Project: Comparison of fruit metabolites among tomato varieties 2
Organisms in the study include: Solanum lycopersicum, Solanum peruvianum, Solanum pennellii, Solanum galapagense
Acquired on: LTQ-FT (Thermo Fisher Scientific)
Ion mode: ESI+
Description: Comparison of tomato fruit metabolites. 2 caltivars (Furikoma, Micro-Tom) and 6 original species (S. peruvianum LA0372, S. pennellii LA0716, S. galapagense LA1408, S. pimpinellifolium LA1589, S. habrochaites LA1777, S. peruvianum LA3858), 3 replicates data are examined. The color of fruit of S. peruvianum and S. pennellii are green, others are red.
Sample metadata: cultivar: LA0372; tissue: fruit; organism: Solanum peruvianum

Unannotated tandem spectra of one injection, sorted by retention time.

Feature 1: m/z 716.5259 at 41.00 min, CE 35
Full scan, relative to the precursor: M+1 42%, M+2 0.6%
[575.4149 (100)]

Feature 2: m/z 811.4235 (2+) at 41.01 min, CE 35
[308.1414 (4) / 666.1719 (13) / 666.9150 (3) / 680.2548 (56) / 681.0087 (17) / 722.7012 (9) / 723.5266 (5) / 727.7721 (3) / 728.4551 (8) / 736.7746 (100) / 737.4866 (42) / 788.5463 (27) / 793.3323 (7) / 794.1025 (7) / 801.8834 (4) / 995.4410 (4) / 1065.5315 (3) / 1066.4786 (8) / 1164.5460 (11) / 1165.5040 (17) / 1166.4576 (8) / 1167.5378 (2) / 1221.6287 (4) / 1222.5115 (8) / 1223.4542 (5) / 1359.6786 (3)]

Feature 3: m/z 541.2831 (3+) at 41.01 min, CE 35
[482.2441 (3) / 491.3599 (17) / 497.9219 (5) / 509.7264 (12) / 525.5401 (7) / 582.8457 (2) / 679.9882 (5) / 736.5255 (100) / 737.4022 (5)]

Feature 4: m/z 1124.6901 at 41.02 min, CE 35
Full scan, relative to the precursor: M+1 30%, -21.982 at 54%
[864.4863 (2) / 995.5935 (7) / 1038.6539 (3) / 1066.5149 (100) / 1067.5593 (2) / 1096.4941 (3) / 1106.0437 (2) / 1106.6559 (25)]

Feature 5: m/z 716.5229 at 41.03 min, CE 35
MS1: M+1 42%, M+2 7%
[575.3810 (100)]

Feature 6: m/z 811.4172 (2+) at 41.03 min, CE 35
[308.2154 (2) / 666.3393 (7) / 666.9411 (3) / 680.2255 (40) / 681.0134 (16) / 722.9753 (13) / 727.6370 (2) / 728.5204 (4) / 736.9161 (100) / 738.0228 (4) / 788.5059 (19) / 793.6548 (7) / 995.4227 (3) / 1065.3521 (3) / 1066.4077 (6) / 1067.6340 (2) / 1164.5430 (6) / 1165.5372 (17) / 1166.4802 (5) / 1221.6339 (3) / 1222.5629 (6)]

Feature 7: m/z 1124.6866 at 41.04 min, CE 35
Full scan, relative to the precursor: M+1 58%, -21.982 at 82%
[994.5428 (2) / 995.6616 (7) / 1038.4371 (5) / 1065.6705 (22) / 1066.6301 (100) / 1067.6606 (3) / 1096.6541 (4) / 1105.7939 (5) / 1106.6531 (22)]

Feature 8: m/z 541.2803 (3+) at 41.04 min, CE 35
[491.3904 (11) / 497.9164 (5) / 509.6915 (7) / 525.6286 (6) / 582.7708 (2) / 680.0010 (4) / 736.5486 (100)]

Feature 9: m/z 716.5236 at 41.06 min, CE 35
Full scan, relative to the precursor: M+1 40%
[575.4409 (100)]

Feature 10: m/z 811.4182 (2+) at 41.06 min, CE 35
[308.3142 (3) / 666.1782 (14) / 666.8196 (5) / 671.9814 (4) / 680.3755 (69) / 681.3655 (5) / 722.8474 (17) / 723.5146 (5) / 727.7780 (4) / 728.4494 (4) / 736.7805 (100) / 737.4769 (34) / 788.4694 (25) / 789.4679 (2) / 793.3503 (4) / 793.9930 (8) / 802.1292 (7) / 994.4488 (3) / 995.4639 (3) / 1065.4718 (3) / 1066.4651 (10) / 1067.5845 (2) / 1164.5486 (10) / 1165.5519 (24) / 1166.5398 (6) / 1221.4342 (4) / 1222.5298 (6) / 1223.6777 (2)]

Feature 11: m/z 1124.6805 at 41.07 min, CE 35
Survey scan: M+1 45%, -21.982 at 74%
[864.4779 (3) / 994.4738 (3) / 995.6382 (8) / 1038.5756 (4) / 1065.7665 (49) / 1066.6274 (100) / 1067.6121 (4) / 1096.6770 (4) / 1105.6624 (7) / 1106.6415 (30)]

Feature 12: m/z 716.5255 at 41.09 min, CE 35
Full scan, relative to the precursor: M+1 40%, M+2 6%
[575.4142 (100)]

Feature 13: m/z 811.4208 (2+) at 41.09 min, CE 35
[308.1618 (3) / 666.4354 (12) / 680.3764 (65) / 681.4094 (4) / 722.7853 (15) / 723.5809 (2) / 727.7791 (4) / 728.5484 (3) / 736.8345 (100) / 737.5225 (25) / 788.5136 (29) / 789.4415 (2) / 793.2121 (3) / 793.9627 (8) / 794.9780 (2) / 802.0596 (4) / 994.3885 (2) / 995.4365 (4) / 1065.5925 (7) / 1066.4602 (7) / 1067.4730 (3) / 1164.5693 (7) / 1165.4927 (19) / 1166.5325 (6) / 1221.7207 (4) / 1222.5903 (8) / 1359.6903 (2)]

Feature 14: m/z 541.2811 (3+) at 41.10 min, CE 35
[491.3940 (13) / 497.8745 (4) / 509.7108 (9) / 525.8510 (5) / 680.0840 (5) / 736.5378 (100)]

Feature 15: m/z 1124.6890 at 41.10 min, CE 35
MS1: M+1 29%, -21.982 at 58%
[864.5566 (2) / 994.7224 (5) / 995.6008 (6) / 1038.6162 (4) / 1065.6099 (46) / 1066.5984 (100) / 1067.5449 (4) / 1096.6204 (4) / 1105.7288 (12) / 1106.6379 (23)]

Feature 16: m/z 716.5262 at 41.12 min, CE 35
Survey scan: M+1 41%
[575.3944 (100)]

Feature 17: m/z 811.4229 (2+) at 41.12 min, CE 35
[308.2090 (2) / 666.2133 (13) / 666.9399 (3) / 680.2033 (38) / 680.9418 (11) / 722.7652 (8) / 723.4680 (5) / 728.0317 (4) / 736.8825 (100) / 737.8564 (7) / 780.7067 (2) / 788.4797 (19) / 793.6218 (7) / 794.3964 (2) / 801.8424 (2) / 995.4000 (2) / 1065.5435 (2) / 1066.4565 (5) / 1067.5392 (3) / 1164.4750 (8) / 1165.5011 (16) / 1166.5208 (4) / 1221.7412 (3) / 1222.5986 (6) / 1223.4639 (2)]

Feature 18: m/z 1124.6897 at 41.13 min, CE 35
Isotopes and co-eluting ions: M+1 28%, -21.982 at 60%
[864.5360 (2) / 994.4856 (2) / 995.6357 (9) / 1038.5811 (4) / 1065.7832 (26) / 1066.6519 (100) / 1067.5891 (5) / 1096.6204 (4) / 1105.7639 (5) / 1106.6090 (27)]

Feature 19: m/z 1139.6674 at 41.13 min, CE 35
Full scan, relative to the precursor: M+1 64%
[1010.5476 (4) / 1053.5488 (3) / 1081.5171 (100) / 1082.7067 (5) / 1111.4751 (4) / 1121.5902 (38)]

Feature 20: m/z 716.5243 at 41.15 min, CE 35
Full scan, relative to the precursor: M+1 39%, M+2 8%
[575.4285 (100)]

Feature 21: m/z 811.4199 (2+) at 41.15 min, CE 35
[308.2670 (3) / 456.1833 (2) / 666.3152 (16) / 667.2747 (3) / 680.2542 (47) / 681.0490 (19) / 723.0019 (13) / 728.2112 (4) / 736.7634 (100) / 737.4095 (28) / 738.0529 (5) / 788.3509 (14) / 788.9583 (9) / 793.2060 (3) / 793.8869 (9) / 802.2618 (3) / 994.4699 (4) / 995.5010 (4) / 1065.2783 (6) / 1066.4205 (8) / 1067.5436 (2) / 1164.5168 (9) / 1165.5486 (20) / 1166.5719 (7) / 1221.5707 (4) / 1222.5883 (8) / 1223.7382 (2) / 1359.5679 (2)]

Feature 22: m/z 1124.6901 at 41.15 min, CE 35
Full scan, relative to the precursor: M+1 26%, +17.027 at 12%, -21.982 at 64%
[863.5292 (2) / 864.5570 (3) / 898.5555 (2) / 994.5529 (7) / 995.5640 (7) / 1037.6561 (3) / 1038.6624 (4) / 1065.5917 (85) / 1066.5934 (100) / 1067.6031 (3) / 1095.5955 (3) / 1096.6135 (4) / 1105.6519 (19) / 1106.6199 (26)]

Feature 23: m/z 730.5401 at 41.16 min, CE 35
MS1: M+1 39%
[589.3765 (100)]

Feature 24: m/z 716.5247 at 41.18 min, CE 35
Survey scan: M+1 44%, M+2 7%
[575.4401 (100)]

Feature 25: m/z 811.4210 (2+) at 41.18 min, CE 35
[308.3015 (2) / 665.8484 (4) / 666.5334 (13) / 680.2422 (47) / 680.9636 (16) / 722.9338 (14) / 728.2251 (4) / 736.8191 (100) / 737.5406 (24) / 788.4890 (25) / 793.1678 (3) / 793.7934 (7) / 794.4852 (4) / 994.4790 (3) / 995.3994 (5) / 1065.3958 (4) / 1066.4998 (6) / 1164.4797 (8) / 1165.5315 (19) / 1166.5310 (5) / 1221.5079 (3) / 1222.5367 (9) / 1223.6780 (2)]

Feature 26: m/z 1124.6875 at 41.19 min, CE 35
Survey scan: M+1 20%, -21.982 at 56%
[864.6357 (2) / 994.6759 (4) / 995.6860 (7) / 1038.5750 (4) / 1065.6459 (46) / 1066.5945 (100) / 1067.5269 (3) / 1096.5908 (4) / 1105.7385 (14) / 1106.6044 (24)]

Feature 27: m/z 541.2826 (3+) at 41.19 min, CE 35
[475.0747 (3) / 482.0408 (2) / 491.3198 (20) / 497.8348 (6) / 509.7452 (13) / 525.6904 (8) / 582.9550 (4) / 626.2786 (2) / 680.0804 (6) / 736.3874 (100) / 737.0294 (50)]

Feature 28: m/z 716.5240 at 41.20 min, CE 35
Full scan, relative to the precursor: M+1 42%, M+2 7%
[575.3723 (100)]

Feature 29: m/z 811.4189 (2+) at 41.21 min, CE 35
[308.1811 (2) / 666.1919 (12) / 666.8517 (5) / 679.9588 (22) / 680.5984 (39) / 681.3936 (4) / 722.2995 (3) / 722.9626 (14) / 728.0814 (7) / 736.7581 (100) / 737.5232 (32) / 788.3144 (16) / 789.0474 (7) / 793.5746 (10) / 794.3954 (4) / 802.0979 (4) / 994.4739 (2) / 995.4958 (3) / 1065.5236 (4) / 1066.4849 (7) / 1164.6217 (11) / 1165.5349 (14) / 1166.5155 (4) / 1221.6122 (3) / 1222.5934 (9) / 1223.6299 (3)]

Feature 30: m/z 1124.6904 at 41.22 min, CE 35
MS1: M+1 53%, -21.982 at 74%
[995.6407 (6) / 1038.6023 (3) / 1066.5201 (100) / 1067.5908 (3) / 1096.5797 (4) / 1106.5724 (25)]

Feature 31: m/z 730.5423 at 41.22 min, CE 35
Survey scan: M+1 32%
[501.9748 (2) / 589.4326 (100)]

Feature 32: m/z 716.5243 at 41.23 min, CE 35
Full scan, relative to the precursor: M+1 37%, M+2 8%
[575.5289 (100)]

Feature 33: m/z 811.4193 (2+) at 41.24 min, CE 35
[666.1782 (10) / 666.9048 (3) / 680.2603 (37) / 681.0244 (10) / 722.8781 (10) / 723.5803 (4) / 728.1013 (6) / 736.9620 (100) / 737.9470 (2) / 788.3060 (10) / 788.9070 (4) / 793.6203 (9) / 802.1863 (3) / 995.4717 (3) / 1065.4598 (3) / 1066.4926 (5) / 1164.5562 (7) / 1165.5593 (12) / 1166.5710 (4) / 1222.5024 (7)]

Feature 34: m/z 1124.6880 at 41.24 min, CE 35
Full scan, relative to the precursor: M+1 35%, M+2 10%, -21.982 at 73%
[864.5409 (2) / 995.5496 (7) / 1038.5536 (3) / 1066.4989 (100) / 1067.6062 (5) / 1096.6080 (3) / 1106.5394 (24)]

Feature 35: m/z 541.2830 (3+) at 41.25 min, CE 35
[491.3713 (16) / 497.7108 (3) / 509.6595 (8) / 525.6870 (5) / 680.0571 (5) / 736.5559 (100)]

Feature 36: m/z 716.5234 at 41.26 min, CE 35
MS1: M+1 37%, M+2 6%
[575.4376 (100)]

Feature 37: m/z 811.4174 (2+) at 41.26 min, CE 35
[665.7401 (2) / 666.5202 (9) / 680.2375 (38) / 680.9753 (11) / 722.4608 (3) / 723.1861 (12) / 728.0192 (4) / 736.8898 (100) / 737.9739 (4) / 788.5378 (22) / 793.6349 (7) / 802.1174 (3) / 994.4709 (2) / 995.4165 (4) / 1065.3997 (3) / 1066.4775 (7) / 1164.4938 (6) / 1165.5422 (15) / 1166.6251 (5) / 1221.4592 (2) / 1222.5145 (7) / 1223.4553 (2)]

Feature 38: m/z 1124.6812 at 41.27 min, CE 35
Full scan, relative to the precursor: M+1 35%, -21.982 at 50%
[864.5570 (2) / 994.5706 (4) / 995.5629 (7) / 1037.6404 (2) / 1038.6016 (4) / 1065.6500 (48) / 1066.5923 (100) / 1067.5851 (2) / 1095.7126 (2) / 1096.6138 (3) / 1105.6470 (11) / 1106.6022 (25)]

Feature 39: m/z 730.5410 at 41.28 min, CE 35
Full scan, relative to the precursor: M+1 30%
[589.4037 (100)]

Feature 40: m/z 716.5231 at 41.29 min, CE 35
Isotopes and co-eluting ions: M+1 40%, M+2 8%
[575.4183 (100)]

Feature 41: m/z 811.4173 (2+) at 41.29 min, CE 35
[308.3131 (3) / 456.2404 (2) / 666.1583 (12) / 666.9467 (5) / 680.2407 (48) / 680.9658 (15) / 722.9999 (14) / 727.8229 (4) / 728.4764 (4) / 736.8399 (100) / 737.5666 (24) / 788.0378 (5) / 788.6871 (22) / 793.5864 (6) / 794.4024 (4) / 802.0479 (6) / 995.6148 (4) / 1065.3906 (4) / 1066.4491 (9) / 1164.5724 (6) / 1165.5002 (19) / 1166.5205 (7) / 1221.4548 (5) / 1222.5018 (8) / 1223.5767 (2)]

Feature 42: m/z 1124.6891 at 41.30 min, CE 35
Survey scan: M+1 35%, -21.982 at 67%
[994.5320 (2) / 995.5823 (6) / 1038.7153 (3) / 1065.7583 (36) / 1066.6208 (100) / 1067.5361 (5) / 1096.5894 (4) / 1105.8000 (7) / 1106.6265 (25)]

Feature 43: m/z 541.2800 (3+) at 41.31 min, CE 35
[491.3660 (13) / 497.8089 (5) / 509.7397 (9) / 525.7700 (7) / 679.9634 (5) / 736.5505 (100) / 737.4160 (4)]

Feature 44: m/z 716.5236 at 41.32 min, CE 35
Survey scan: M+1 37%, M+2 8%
[575.4404 (100)]

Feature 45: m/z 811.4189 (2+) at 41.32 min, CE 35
[308.2095 (4) / 666.4315 (15) / 680.2503 (51) / 680.9937 (16) / 723.0099 (17) / 728.1353 (5) / 736.8326 (100) / 737.6349 (25) / 787.9500 (2) / 788.6113 (23) / 793.3539 (7) / 794.0344 (8) / 802.0273 (5) / 994.3215 (3) / 995.4460 (3) / 1065.4755 (4) / 1066.4949 (5) / 1067.4564 (3) / 1164.5476 (8) / 1165.5195 (17) / 1166.4844 (5) / 1167.5171 (2) / 1221.6974 (4) / 1222.6462 (9) / 1359.4840 (2)]

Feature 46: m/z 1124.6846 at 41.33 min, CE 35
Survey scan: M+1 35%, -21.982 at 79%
[864.5397 (2) / 994.7302 (2) / 995.5480 (8) / 1038.7473 (3) / 1065.7678 (18) / 1066.5933 (100) / 1067.5898 (4) / 1096.6919 (4) / 1105.9523 (5) / 1106.6492 (24)]

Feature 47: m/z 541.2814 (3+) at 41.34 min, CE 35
[456.3324 (2) / 481.9766 (2) / 491.2589 (19) / 497.6417 (6) / 498.3178 (3) / 509.7044 (12) / 525.6179 (8) / 582.6702 (2) / 626.3957 (3) / 680.0967 (10) / 736.2802 (100) / 736.9162 (75)]

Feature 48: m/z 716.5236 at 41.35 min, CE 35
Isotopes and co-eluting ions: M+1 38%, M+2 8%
[575.4210 (100)]

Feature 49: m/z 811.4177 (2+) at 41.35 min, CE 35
[308.3112 (2) / 665.7217 (3) / 666.4839 (14) / 680.4850 (64) / 722.8015 (13) / 723.5157 (7) / 728.1049 (5) / 728.8074 (2) / 736.7598 (100) / 737.5272 (28) / 788.4928 (29) / 789.5462 (2) / 793.3196 (6) / 794.1583 (7) / 801.9000 (5) / 995.4030 (3) / 1065.5797 (4) / 1066.4763 (7) / 1164.5717 (8) / 1165.5205 (17) / 1166.4677 (3) / 1221.5879 (3) / 1222.5656 (7) / 1223.5652 (3)]

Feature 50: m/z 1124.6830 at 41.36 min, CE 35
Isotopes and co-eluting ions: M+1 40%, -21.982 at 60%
[995.5178 (7) / 1038.6030 (3) / 1065.5895 (19) / 1066.6012 (100) / 1067.5968 (5) / 1096.7083 (4) / 1105.8499 (5) / 1106.6440 (24)]

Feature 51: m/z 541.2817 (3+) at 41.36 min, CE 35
[491.3962 (12) / 497.7193 (3) / 509.7766 (11) / 525.6064 (6) / 679.9872 (6) / 736.5829 (100) / 737.3782 (4)]
